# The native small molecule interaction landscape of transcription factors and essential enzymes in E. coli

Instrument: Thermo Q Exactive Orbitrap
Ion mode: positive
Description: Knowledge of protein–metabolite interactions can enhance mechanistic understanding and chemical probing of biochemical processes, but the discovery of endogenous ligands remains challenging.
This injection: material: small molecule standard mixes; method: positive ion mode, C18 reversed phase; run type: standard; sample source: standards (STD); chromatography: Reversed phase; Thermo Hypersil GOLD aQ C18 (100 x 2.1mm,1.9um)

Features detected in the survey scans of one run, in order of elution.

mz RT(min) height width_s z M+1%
200.103 0.52 4.5e5 4 - -
270.983 0.52 4.3e5 3 - -
218.127 0.52 4.2e5 4 - -
167.954 0.52 3.8e5 5 - -
266.964 0.52 3.7e5 6 - -
373.056 0.52 3.5e5 3 - -
191.954 0.52 3.3e5 6 - -
234.980 0.52 3.1e5 5 - -
401.051 0.52 3.0e5 3 - -
262.972 0.52 2.9e5 5 - -
355.046 0.52 2.5e5 3 - -
175.108 0.54 5.4e7 5 1 8
217.014 0.54 1.4e7 7 1 4
158.081 0.54 9.5e6 4 1 8
297.963 0.54 4.1e6 6 - -
153.010 0.54 3.9e6 5 - -
307.041 0.54 3.7e6 4 1 10
287.978 0.54 3.6e6 7 1 8
254.965 0.54 3.2e6 9 - -
269.968 0.54 2.5e6 6 - -
260.956 0.54 1.8e6 7 - -
283.984 0.54 1.6e6 7 1 11
245.009 0.54 1.4e6 7 - -
150.951 0.54 1.4e6 6 - -
228.965 0.54 9.4e5 5 - -
213.963 0.54 8.9e5 5 1 7
294.992 0.54 8.2e5 7 1 6
195.949 0.54 7.7e5 9 - -
245.071 0.54 7.2e5 3 - -
167.487 0.54 6.7e5 5 - -
245.968 0.54 6.5e5 6 - -
154.008 0.54 6.2e5 5 - -
252.965 0.54 5.9e5 6 - -
219.949 0.54 5.8e5 9 - -
174.495 0.54 5.8e5 6 - -
212.934 0.54 5.5e5 5 - -
259.983 0.54 5.2e5 7 - -
298.962 0.54 4.9e5 7 - -
176.105 0.54 4.1e5 4 - -
323.085 0.54 4.1e5 3 - -
299.959 0.54 4.0e5 6 - -
154.993 0.54 3.8e5 6 - -
221.006 0.54 3.8e5 9 - -
212.955 0.54 3.7e5 9 - -
241.973 0.54 3.5e5 5 - -
223.963 0.54 3.4e5 5 - -
210.954 0.54 3.3e5 5 - -
236.972 0.54 3.3e5 6 - -
179.954 0.54 3.3e5 7 - -
280.139 0.54 3.2e5 4 - -
240.965 0.54 3.1e5 6 - -
247.005 0.54 2.9e5 7 - -
239.957 0.54 2.9e5 7 - -
262.953 0.54 2.9e5 7 - -
197.947 0.54 2.8e5 5 - -
176.970 0.54 2.7e5 5 - -
452.971 0.54 2.7e5 4 - -
155.991 0.54 2.4e5 6 - -
160.497 0.54 2.4e5 5 - -
256.960 0.55 5.2e7 9 1 4
205.970 0.55 7.7e5 11 - -
231.030 0.55 5.4e5 9 - -
273.004 0.55 4.7e5 9 - -
212.970 0.55 3.9e5 9 - -
255.963 0.57 1.6e6 9 - -
225.010 0.57 6.0e5 9 - -
203.452 0.57 2.7e5 7 - -
174.112 0.57 2.5e5 5 - -
240.987 0.58 2.0e6 9 1 5
373.887 0.58 6.3e5 9 - -
178.946 0.60 1.3e7 13 1 3
322.004 0.60 7.3e6 4 1 11
292.043 0.60 2.5e6 4 1 10
190.071 0.60 2.2e6 5 1 9
310.053 0.60 1.8e6 4 1 9
192.962 0.60 1.3e6 6 - -
433.054 0.60 1.1e6 4 1 16
402.890 0.60 9.0e5 11 1 14
324.876 0.60 8.6e5 17 1 8
172.060 0.60 7.7e5 5 1 9
303.994 0.60 7.1e5 5 - -
363.007 0.60 7.0e5 5 1 19
403.093 0.60 6.4e5 4 - -
248.053 0.60 6.3e5 4 - -
320.996 0.60 5.7e5 5 - -
275.999 0.60 5.1e5 4 - -
421.929 0.60 5.1e5 5 1 17
278.014 0.60 4.8e5 4 - -
320.009 0.60 4.7e5 4 - -
400.018 0.60 4.3e5 4 1 16
260.004 0.60 3.5e5 4 - -
306.032 0.60 3.5e5 5 - -
210.972 0.60 3.2e5 10 - -
313.884 0.60 2.9e5 20 - -
217.993 0.60 2.7e5 4 - -
415.043 0.60 2.4e5 4 - -
182.081 0.62 3.0e6 4 1 10
209.964 0.62 2.6e6 22 1 3
237.960 0.62 1.0e6 21 - -
165.055 0.62 9.0e5 4 1 10
162.974 0.62 8.5e5 20 - -
176.951 0.62 8.0e5 12 - -
289.996 0.62 7.1e5 6 1 10
194.990 0.62 6.8e5 18 1 5
177.949 0.62 4.7e5 10 - -
179.946 0.62 2.8e5 12 - -
232.040 0.62 2.4e5 6 - -
166.995 0.63 1.5e6 16 1 4
284.931 0.63 8.6e5 16 - -
219.017 0.63 8.3e5 17 - -
196.957 0.65 4.1e6 25 1 3
171.027 0.65 5.6e5 20 - -
185.006 0.65 3.2e5 42 - -
194.961 0.65 2.4e5 25 - -
180.984 0.66 2.9e5 52 - -
236.988 0.68 4.1e5 4 - -
315.002 0.68 3.5e5 3 - -
285.041 0.68 2.7e5 3 - -
204.980 0.70 1.2e6 4 - -
162.058 0.74 3.5e5 5 - -
264.873 0.77 2.9e5 41 - -
191.972 0.83 9.5e5 102 1 2
163.977 0.83 2.5e5 94 - -
232.974 0.88 1.7e6 5 1 6
264.983 0.88 1.4e6 5 1 7
218.995 0.88 9.1e5 5 - -
319.011 0.88 6.7e5 3 - -
204.980 0.88 5.1e5 5 - -
203.013 0.88 4.4e5 4 1 9
217.987 0.88 3.4e5 5 - -
221.024 0.88 3.2e5 5 - -
245.983 0.88 3.1e5 5 - -
193.029 0.88 2.9e5 5 - -
301.001 0.88 2.9e5 3 - -
289.050 0.88 2.8e5 3 - -
173.029 0.99 2.8e5 158 - -
224.927 1.04 2.9e5 60 - -
203.016 1.13 2.5e5 131 - -
189.001 1.19 2.5e5 59 - -
158.081 1.26 2.5e6 11 1 8
258.006 1.26 1.8e6 11 1 9
159.013 1.26 4.0e5 110 - -
290.015 1.26 3.2e5 12 1 10
278.064 1.26 2.7e5 11 1 10
251.996 1.28 1.0e6 7 1 9
232.076 1.28 4.1e5 10 1 10
329.324 1.28 2.8e5 92 1 21
152.071 1.30 3.9e6 7 1 11
224.001 1.30 2.6e5 7 - -
268.998 1.30 2.4e5 7 - -
250.967 1.62 7.7e5 6 1 5
222.972 1.62 2.7e5 7 - -
246.990 1.69 2.0e6 6 1 7
347.043 1.69 1.5e6 4 1 14
233.011 1.69 1.4e6 6 1 6
317.081 1.69 7.2e5 4 - -
278.999 1.69 6.7e5 6 1 8
218.995 1.69 6.6e5 6 1 5
329.032 1.69 6.5e5 4 1 13
235.040 1.69 6.3e5 6 1 8
217.029 1.69 6.2e5 6 1 7
207.045 1.69 5.1e5 6 1 6
232.003 1.69 5.0e5 6 - -
259.998 1.69 4.5e5 6 1 8
250.014 1.69 4.5e5 6 1 5
346.035 1.69 4.0e5 4 - -
351.020 1.69 3.5e5 4 1 14
203.023 1.69 3.4e5 6 - -
259.202 1.69 3.0e5 31 1 14
331.070 1.69 2.9e5 4 1 13
255.034 1.69 2.6e5 6 - -
221.060 1.69 2.5e5 6 - -
240.171 1.78 9.8e5 10 1 13
260.022 1.82 2.8e6 6 1 8
234.092 1.82 6.8e5 6 1 9
373.106 1.82 5.0e5 4 - -
160.097 1.82 4.5e5 6 1 8
343.145 1.82 4.4e5 4 - -
248.040 1.82 3.2e5 6 1 8
248.071 1.82 2.6e5 6 - -
154.061 1.84 1.1e7 6 1 7
253.986 1.84 2.9e5 6 - -
397.011 1.84 2.4e5 4 1 18
176.043 1.84 2.3e5 6 - -
242.186 1.86 3.2e5 6 1 14
368.043 1.86 3.1e5 6 1 10
240.980 1.87 5.9e5 9 1 7
255.134 1.87 4.0e5 8 1 13
229.029 1.87 4.0e5 9 1 8
230.613 1.87 2.4e5 7 2 23
216.980 1.93 8.1e5 5 1 6
205.029 1.93 3.1e5 5 - -
242.959 1.97 3.7e5 7 - -
219.113 1.98 1.2e7 5 1 13
160.076 1.98 6.3e6 5 1 12
202.086 1.98 1.1e6 5 1 13
437.219 1.98 6.2e5 4 1 29
159.068 1.98 5.4e5 5 - -
241.095 1.98 4.7e5 7 1 13
319.038 1.98 4.5e5 4 1 13
291.043 1.98 4.5e5 4 1 11
201.102 1.98 3.1e5 4 1 12
252.134 1.98 3.0e5 5 1 15
163.039 2.08 4.9e5 8 1 11
355.103 2.08 3.3e5 9 1 17
283.166 2.08 3.0e5 12 1 18
455.028 2.09 5.0e5 8 1 21
269.150 2.11 1.3e6 11 1 15
297.181 2.21 2.5e5 11 1 18
254.186 2.24 3.6e5 8 1 14
282.181 2.26 4.2e6 5 1 14
291.016 2.26 2.4e5 10 - -
294.920 2.28 2.5e5 164 - -
227.121 2.28 2.4e5 5 1 12
339.239 2.30 2.7e5 6 1 17
290.175 2.33 2.9e8 5 1 18
190.176 2.33 1.4e6 5 - -
334.181 2.33 8.0e5 8 1 21
615.319 2.33 6.7e5 4 - -
188.593 2.33 2.6e5 5 - -
173.961 2.33 2.5e5 8 - -
288.159 2.35 2.6e5 8 - -
181.170 2.38 9.4e5 5 1 11
209.165 2.38 8.8e5 6 1 19
216.159 2.38 2.9e5 16 1 15
259.202 2.40 3.1e6 17 1 14
227.175 2.40 9.2e5 17 1 13
184.133 2.40 4.2e5 18 1 12
245.186 2.42 4.1e5 18 - -
325.176 2.60 1.7e6 5 1 17
477.187 2.64 3.5e5 5 1 27
205.035 2.64 2.6e5 5 - -
274.037 2.65 7.1e6 4 1 10
401.137 2.65 6.4e6 4 1 19
174.113 2.65 5.3e6 4 1 9
371.176 2.65 3.4e6 4 1 17
196.095 2.65 3.1e6 4 1 9
248.107 2.65 1.7e6 4 1 10
156.102 2.65 1.2e6 4 1 9
385.165 2.65 9.7e5 4 1 18
400.129 2.65 7.4e5 4 - -
306.046 2.65 7.0e5 4 1 11
277.061 2.65 6.0e5 4 1 6
262.087 2.65 5.8e5 4 1 10
223.046 2.65 5.8e5 4 1 8
230.070 2.65 5.4e5 4 1 8
282.082 2.65 5.1e5 5 1 9
301.061 2.65 4.9e5 4 1 12
396.135 2.65 4.8e5 4 - -
260.058 2.65 4.8e5 4 1 10
272.042 2.65 4.4e5 4 - -
287.046 2.65 4.1e5 4 1 9
399.142 2.65 4.0e5 4 - -
234.092 2.65 4.0e5 4 1 8
248.081 2.65 3.9e5 4 1 10
294.095 2.65 3.2e5 4 1 10
232.027 2.65 2.6e5 4 - -
273.040 2.65 2.6e5 5 - -
501.062 2.65 2.5e5 4 1 19
405.133 2.65 2.4e5 4 - -
400.141 2.65 2.4e5 4 - -
180.121 2.65 2.4e5 4 - -
394.095 2.71 4.1e5 5 1 21
446.277 2.71 3.3e5 5 1 26
245.011 2.71 2.7e5 5 - -
400.245 2.71 2.5e5 4 1 20
387.053 2.73 4.3e5 6 1 22
192.995 2.73 3.8e5 7 1 8
251.023 2.73 2.7e5 7 1 10
241.065 2.73 2.4e5 6 1 12
266.995 2.75 1.5e6 7 1 11
174.128 2.76 1.2e6 6 1 13
247.094 2.80 4.7e5 4 1 10
453.344 2.84 3.1e5 4 1 25
219.032 2.86 1.1e6 6 1 7
332.197 2.86 6.2e5 6 1 20
225.124 2.86 3.1e5 4 1 12
446.277 2.89 5.6e5 6 1 25
387.195 2.91 3.0e5 9 1 20
331.048 2.93 3.8e5 6 1 14
299.111 2.95 1.1e6 6 1 14
277.129 2.95 6.0e5 6 1 13
259.118 2.95 2.4e5 7 1 13
453.344 2.97 4.8e5 4 1 23
328.206 2.97 4.0e5 6 1 15
385.180 2.99 1.6e6 6 1 19
326.190 2.99 2.4e5 6 1 19
434.229 3.01 2.7e5 6 1 24
376.224 3.02 4.4e5 4 1 21
413.175 3.02 3.7e5 4 1 23
282.218 3.04 3.4e5 6 1 16
272.165 3.06 8.7e5 6 1 24
250.144 3.06 7.1e5 6 1 15
314.187 3.08 3.9e5 4 1 17
252.175 3.10 1.1e6 8 1 19
411.220 3.10 3.2e5 10 1 24
374.208 3.12 3.0e5 6 1 21
317.186 3.12 2.4e5 6 1 25
328.206 3.13 4.3e6 6 1 16
319.045 3.13 1.8e6 11 1 16
404.991 3.13 2.4e5 11 1 19
367.223 3.17 2.4e6 6 1 21
174.128 3.17 1.9e6 4 1 13
326.190 3.19 2.0e6 7 1 16
418.234 3.23 5.7e5 6 1 22
447.093 3.26 2.7e5 9 1 25
219.032 3.30 2.8e5 4 - -
385.147 3.32 7.7e5 6 1 17
363.165 3.32 7.0e5 6 1 18
380.192 3.32 3.3e5 6 1 18
250.093 3.36 1.3e6 11 1 9
266.011 3.36 1.2e6 5 1 12
287.197 3.36 5.2e5 5 - -
309.179 3.36 4.2e5 5 1 15
162.055 3.36 4.1e5 5 1 10
248.001 3.36 3.1e5 4 - -
395.033 3.36 2.6e5 4 - -
236.050 3.36 2.6e5 4 - -
377.023 3.36 2.5e5 4 - -
366.043 3.38 1.1e6 3 1 22
355.063 3.39 3.3e6 4 1 20
241.204 3.39 3.0e6 8 2 31
290.175 3.39 2.5e6 5 1 19
251.000 3.39 1.9e6 5 1 10
223.005 3.39 1.3e6 5 1 9
357.128 3.39 7.3e5 4 - -
237.021 3.39 7.0e5 5 1 11
339.091 3.39 5.3e5 4 - -
243.081 3.39 3.8e5 5 - -
505.270 3.39 3.7e5 8 1 38
235.028 3.39 3.6e5 5 1 10
301.019 3.39 3.5e5 5 1 10
268.040 3.39 3.4e5 7 - -
296.035 3.39 3.0e5 4 - -
271.076 3.39 2.8e5 5 - -
240.972 3.39 2.7e5 5 - -
283.009 3.39 2.3e5 4 - -
400.260 3.43 2.5e5 6 1 23
308.234 3.47 7.3e5 7 1 19
392.186 3.47 7.0e5 7 1 27
230.121 3.49 1.2e6 6 1 12
233.047 3.52 2.0e6 4 1 8
247.063 3.52 5.3e5 4 1 9
329.105 3.52 3.8e5 4 - -
371.183 3.52 2.6e5 6 1 21
246.055 3.52 2.4e5 4 - -
342.265 3.54 1.8e6 6 1 20
178.123 3.56 7.7e5 6 1 12
423.145 3.56 6.3e5 6 1 26
460.227 3.56 3.5e5 6 1 26
332.223 3.56 3.2e5 7 1 22
336.208 3.56 2.9e5 6 1 26
441.155 3.56 2.4e5 6 1 25
449.203 3.60 2.5e5 4 1 23
214.090 3.63 3.5e5 7 1 9
442.271 3.65 4.8e5 8 1 24
349.213 3.65 2.6e5 8 1 22
230.121 3.67 1.7e6 8 1 11
327.123 3.67 3.9e5 6 1 19
314.143 3.67 3.7e5 6 1 18
365.208 3.69 3.6e6 6 1 21
309.179 3.69 4.2e5 4 1 15
287.197 3.69 3.8e5 4 - -
224.128 3.69 3.0e5 142 - -
287.107 3.71 6.5e5 4 1 22
269.096 3.71 5.7e5 4 1 22
271.060 3.71 3.0e5 8 1 17
408.265 3.71 2.4e5 4 1 26
371.234 3.75 4.1e5 9 1 24
189.040 3.76 2.9e6 5 1 9
467.013 3.76 2.2e6 4 1 21
206.043 3.76 1.8e6 6 1 8
278.980 3.76 1.8e6 5 1 8
229.033 3.76 1.4e6 5 1 8
161.045 3.76 1.2e6 4 1 7
292.996 3.76 8.1e5 5 1 9
171.030 3.76 7.0e5 4 1 10
338.984 3.76 5.0e5 5 - -
301.973 3.76 4.1e5 5 - -
205.035 3.76 3.7e5 5 - -
263.008 3.76 3.4e5 5 - -
223.046 3.76 3.2e5 6 - -
177.040 3.76 2.8e5 6 - -
260.970 3.78 8.0e5 5 - -
401.204 3.80 1.7e6 5 1 19
379.222 3.81 4.0e8 5 1 22
172.132 3.81 2.6e6 5 1 9
319.201 3.81 2.2e6 5 1 20
259.180 3.81 5.3e5 5 - -
479.146 3.81 5.2e5 5 1 30
469.117 3.81 4.7e5 5 1 26
394.213 3.81 4.3e5 4 1 28
361.211 3.81 3.7e5 6 1 30
445.161 3.81 2.8e5 233 1 33
411.195 3.83 3.6e5 6 - -
209.153 3.85 3.4e5 5 - -
213.146 3.85 3.3e5 6 - -
305.135 3.85 2.5e5 4 - -
177.054 3.86 3.9e5 6 - -
245.078 3.86 2.5e5 4 - -
